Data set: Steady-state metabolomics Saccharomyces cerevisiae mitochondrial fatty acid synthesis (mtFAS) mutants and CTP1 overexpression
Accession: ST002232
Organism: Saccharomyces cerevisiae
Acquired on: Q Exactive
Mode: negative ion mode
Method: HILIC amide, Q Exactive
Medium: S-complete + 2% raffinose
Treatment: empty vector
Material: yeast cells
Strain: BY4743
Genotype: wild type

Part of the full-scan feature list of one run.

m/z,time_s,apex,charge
120.021,333,5.8e6,-
182.047,333,5.7e6,1
108.021,333,4.9e6,-
117.021,333,4.0e6,-
111.020,333,4.0e6,-
132.021,333,3.6e6,-
146.056,333,3.4e6,-
99.020,333,3.4e6,-
186.042,333,3.2e6,-
141.021,333,3.0e6,-
144.044,333,2.5e6,-
162.031,333,2.5e6,-
119.045,333,2.4e6,-
124.016,333,2.2e6,-
118.005,333,2.1e6,-
239.069,333,1.9e6,-
97.005,333,3.1e6,-
135.020,333,2.6e6,-
144.021,333,2.5e6,-
156.032,333,1.4e6,-
234.957,334,5.5e6,-
121.029,334,3.0e6,-
576.342,334,2.6e6,-
173.066,334,1.4e6,-
119.025,334,7.4e6,-
147.032,334,6.1e6,-
200.058,334,5.1e6,-
108.040,334,3.3e6,-
132.040,334,3.3e6,-
174.042,334,3.1e6,-
146.047,334,2.7e6,-
212.058,334,2.7e6,-
130.046,334,2.4e6,-
102.010,334,2.3e6,-
121.056,334,2.0e6,-
189.042,334,2.0e6,-
215.069,334,1.9e6,-
218.068,334,1.6e6,-
187.074,335,4.2e6,-
227.069,335,2.4e6,-
240.089,335,2.0e6,-
171.032,335,2.0e6,-
198.042,335,2.0e6,-
145.016,335,1.9e6,-
226.085,335,1.8e6,-
133.016,335,1.7e6,-
175.026,335,1.5e6,-
276.100,335,1.5e6,-
216.053,335,1.4e6,-
201.053,335,1.4e6,-
279.039,335,5.1e6,-
555.305,335,1.5e6,-
694.332,335,1.4e6,-
106.045,336,4.5e6,-
107.038,336,4.5e6,-
77.014,336,2.3e6,-
93.010,336,7.4e6,-
173.066,336,1.7e6,-
93.029,337,2.1e6,-
82.041,337,4.7e6,-
132.061,337,1.7e6,-
82.030,337,4.7e6,-
304.063,337,3.6e6,-
85.005,338,5.3e6,-
120.061,338,1.5e6,-
121.030,338,3.3e6,-
165.020,339,4.8e6,-
281.036,339,2.8e6,-
302.066,339,7.8e6,1
136.892,339,4.1e6,-
163.088,339,2.2e6,-
135.971,339,1.6e6,-
366.015,339,1.5e6,-
135.026,340,2.2e6,-
136.029,340,6.4e6,-
293.052,340,5.7e6,1
309.026,340,4.8e6,1
82.030,340,3.9e6,-
82.041,340,3.4e6,-
134.895,341,5.4e6,-
82.030,341,3.2e6,-
130.046,341,2.4e6,-
121.030,341,1.6e6,-
539.319,342,3.4e6,-
602.333,342,1.5e6,-
116.026,343,1.1e7,1
107.026,343,8.8e6,-
89.015,343,8.0e6,-
119.025,343,6.3e6,-
155.037,343,5.5e6,-
147.032,343,5.4e6,-
82.030,343,5.0e6,-
159.032,343,4.8e6,-
82.041,343,4.6e6,-
164.047,343,3.6e6,-
108.021,343,3.6e6,-
106.045,343,3.5e6,-
117.021,343,3.5e6,-
132.021,343,2.7e6,-
144.044,343,2.5e6,-
91.034,343,1.9e6,-
102.010,343,1.7e6,-
103.031,343,1.5e6,-
119.049,343,1.5e6,-
171.032,343,1.5e6,-
122.036,343,1.1e7,-
120.021,343,5.6e6,-
143.037,343,5.1e6,-
182.047,343,4.3e6,-
170.047,343,3.2e6,-
99.020,343,3.1e6,-
123.020,343,2.6e6,-
130.046,343,2.6e6,-
81.046,343,2.6e6,-
97.005,343,1.8e6,-
162.031,343,1.8e6,-
197.058,343,1.6e6,-
124.016,343,1.6e6,-
92.034,343,1.6e6,-
198.042,343,1.5e6,-
119.037,343,1.9e6,-
82.030,344,5.2e6,-
122.056,344,1.6e6,-
132.061,344,2.0e6,-
309.026,345,2.8e6,-
136.892,345,4.3e6,-
121.030,345,1.8e6,-
302.066,346,7.4e6,1
254.116,346,6.8e6,1
234.957,346,4.2e6,-
541.172,346,2.5e6,-
550.188,346,1.7e6,-
208.063,346,1.7e6,-
452.280,347,1.5e6,-
136.052,347,1.0e7,-
150.068,347,8.9e6,-
123.057,347,7.7e6,-
82.030,347,6.8e6,-
82.041,347,5.9e6,-
81.046,347,3.9e6,-
107.038,347,3.7e6,-
108.057,347,3.5e6,-
132.061,347,2.2e6,-
106.046,347,1.8e6,-
94.041,347,1.7e6,-
154.041,347,1.6e6,-
122.036,348,1.1e7,-
142.041,348,5.9e6,-
106.045,348,3.5e6,-
117.046,348,2.6e6,-
164.083,348,2.2e6,-
131.062,348,2.2e6,-
121.060,348,2.0e6,-
176.083,348,1.9e6,-
129.034,348,1.8e6,-
97.005,348,1.5e6,-
133.052,349,1.1e7,-
165.019,349,2.5e6,-
118.005,349,2.1e6,-
199.099,349,1.5e6,-
245.078,349,2.9e6,-
509.300,349,2.7e6,1
512.299,349,2.0e6,-
82.030,349,5.6e6,-
526.315,349,2.8e6,1
133.052,350,9.7e6,-
82.041,351,4.1e6,-
266.089,351,1.0e7,-
312.095,351,4.5e6,1
326.110,351,2.8e6,-
211.055,351,2.4e6,-
309.095,351,2.2e6,-
481.269,351,1.5e6,1
466.258,351,2.0e6,-
541.172,351,1.5e6,-
452.267,352,5.5e6,-
173.072,352,2.3e6,-
91.034,352,2.1e6,-
82.030,352,5.5e6,-
135.057,352,3.4e6,-
81.046,352,3.1e6,-
215.094,352,1.7e6,-
147.057,352,1.8e6,-
124.016,353,2.1e6,-
141.021,353,3.5e6,-
129.046,353,1.9e6,-
213.078,353,1.9e6,-
190.062,353,2.1e6,-
217.073,353,1.9e6,-
166.062,353,1.9e6,-
242.105,353,1.7e6,-
139.052,353,1.7e6,-
219.089,353,1.6e6,-
186.067,353,1.4e6,-
267.093,354,1.5e6,-
97.041,354,2.4e6,-
133.052,354,8.5e6,1
133.041,354,6.0e6,-
121.041,354,5.5e6,-
82.041,354,4.6e6,-
174.067,354,3.5e6,-
81.046,354,3.3e6,-
151.052,354,1.9e6,-
94.030,354,1.7e6,-
101.000,354,1.5e6,-
396.216,355,6.9e6,1
424.247,355,6.5e6,1
178.062,355,2.1e6,-
498.284,355,1.8e6,1
422.232,355,1.5e6,-
136.892,356,5.0e6,-
82.030,356,3.8e6,-
302.066,356,3.5e6,-
541.173,356,3.3e6,-
121.030,356,1.4e6,-
98.025,357,2.6e6,-
133.052,357,5.2e6,1
82.041,357,2.6e6,-
136.892,358,6.3e6,-
200.024,358,4.4e6,-
255.045,358,1.9e6,-
96.960,358,9.8e6,-
82.030,358,4.4e6,-
81.046,358,2.6e6,-
407.221,359,6.9e6,1
368.184,359,4.2e6,-
470.253,359,2.1e6,-
453.237,359,1.9e6,1
456.237,359,1.7e6,-
435.252,359,1.6e6,-
95.025,361,3.9e6,-
82.030,361,3.7e6,-
98.025,361,2.5e6,-
82.041,361,2.2e6,-
201.026,361,1.5e6,1
496.270,362,2.6e6,1
487.195,362,1.5e6,-
134.895,362,6.4e6,-
109.041,364,6.3e6,-
96.960,364,6.2e6,-
132.057,364,6.0e6,1
91.030,364,6.0e6,1
83.025,364,4.7e6,-
105.046,364,3.1e6,-
118.041,364,3.0e6,-
122.036,364,2.7e6,-
124.052,364,2.6e6,-
107.037,364,2.5e6,-
92.026,364,2.4e6,-
136.052,364,2.3e6,-
107.025,364,1.9e6,-
121.041,364,1.8e6,-
120.021,364,1.6e6,-
123.057,364,1.6e6,-
95.025,364,1.6e6,-
82.030,364,1.4e6,-
130.041,364,8.9e6,1
120.057,364,6.3e6,1
157.052,364,4.7e6,1
171.068,364,4.6e6,1
134.036,364,4.6e6,-
131.037,364,4.5e6,-
90.010,364,4.4e6,1
597.305,364,4.1e6,-
522.284,364,3.5e6,1
148.052,364,3.5e6,1
116.026,364,3.4e6,-
145.052,364,3.4e6,1
407.221,364,3.1e6,1
159.068,364,3.0e6,-
89.015,364,2.7e6,-
121.052,364,2.6e6,-
163.063,364,2.3e6,-
133.041,364,2.2e6,-
119.025,364,2.0e6,1
175.063,364,2.0e6,-
146.036,364,2.0e6,-
173.047,364,2.0e6,-
187.063,364,1.9e6,-
160.052,364,1.9e6,-
116.929,364,1.8e6,-
162.068,364,1.8e6,-
147.068,364,1.8e6,-
150.068,364,1.6e6,-
172.063,364,1.6e6,-
146.073,364,1.5e6,-
368.184,364,1.4e6,1
144.057,364,2.9e6,-
156.057,364,2.2e6,-
142.041,364,2.1e6,-
115.031,364,1.9e6,-
133.052,364,1.7e6,-
198.079,364,1.7e6,-
173.083,364,1.6e6,-
186.079,364,1.5e6,-
155.037,364,1.5e6,-
136.892,364,3.9e6,-
135.895,364,1.5e6,-
543.258,365,4.6e6,1
487.195,365,1.7e6,1
541.243,365,1.5e6,1
515.227,366,3.1e6,1
83.025,366,4.3e6,-
85.005,366,1.9e6,-
109.041,367,5.4e6,-
83.025,367,5.0e6,-
107.026,367,1.7e6,-
569.274,367,5.8e6,1
136.892,367,5.7e6,-
494.253,367,5.4e6,1
515.227,367,4.7e6,1
571.290,367,3.7e6,1
543.258,367,2.7e6,1
116.929,367,2.3e6,-
277.123,367,2.3e6,-
201.026,367,1.5e6,-
130.041,368,2.2e6,-
93.010,369,2.3e6,-
109.041,369,3.9e6,1
133.051,369,3.3e6,1
83.025,369,3.2e6,1
96.960,369,3.1e6,-
91.030,369,2.4e6,1
132.057,369,1.8e6,-
134.036,369,1.7e6,-
98.025,369,1.6e6,-
130.041,369,1.6e6,-
122.025,369,1.5e6,-
124.052,369,1.4e6,-
122.036,369,1.4e6,1
116.929,369,1.6e6,-
93.010,370,2.3e6,-
83.025,371,1.7e6,-
487.195,371,3.2e6,-
106.042,373,1.1e7,1
109.041,373,3.0e6,-
83.025,373,2.9e6,-
91.030,373,2.3e6,-
132.057,373,1.5e6,-
134.895,374,8.0e6,-
133.051,374,3.8e6,1
136.892,374,2.7e6,-
125.929,374,1.7e6,-
89.025,374,2.2e6,-
333.009,374,8.8e6,1
487.195,374,6.1e6,1
348.983,374,3.4e6,1
151.026,374,2.2e6,1
201.026,374,1.5e6,1
210.945,375,7.9e6,-
255.935,375,3.4e6,1
252.941,375,1.6e6,-
237.932,375,1.4e6,-
130.041,375,2.9e6,-
90.010,375,2.5e6,-
132.057,375,2.1e6,-
120.057,375,1.7e6,-
157.052,375,1.7e6,-
131.037,375,1.7e6,-
171.068,375,1.6e6,-
85.005,376,1.8e6,-
109.041,376,1.6e6,-
134.895,377,4.8e6,-
210.945,377,4.7e6,-
133.051,377,2.2e6,-
255.935,377,1.6e6,1
130.041,378,1.5e6,1
89.025,378,1.6e6,-
155.010,380,9.6e6,-
106.041,381,4.2e6,1
83.025,381,1.6e6,1
109.041,381,1.7e6,-
136.892,382,4.0e6,-
333.009,382,3.2e6,1
85.005,382,2.6e6,-
134.048,382,2.6e6,1
254.935,382,2.0e6,-
133.051,382,1.7e6,-
239.988,382,1.6e6,-
98.025,382,1.6e6,-
135.895,382,1.5e6,-
96.960,382,1.4e6,-
89.025,383,2.0e6,-
176.003,384,1.7e6,-
133.051,386,2.0e6,-
268.077,389,2.3e6,-
200.024,389,1.6e6,-
135.032,390,1.8e6,-
115.921,394,1.4e6,-
290.161,395,4.5e6,1
385.179,395,4.7e6,1
144.103,395,3.4e6,1
288.018,395,1.9e6,1
376.142,395,1.8e6,-
442.105,395,1.5e6,1
142.088,395,1.5e6,1
273.070,396,2.1e6,1
215.083,397,3.6e6,-
106.041,398,1.9e6,1
183.078,398,3.3e6,1
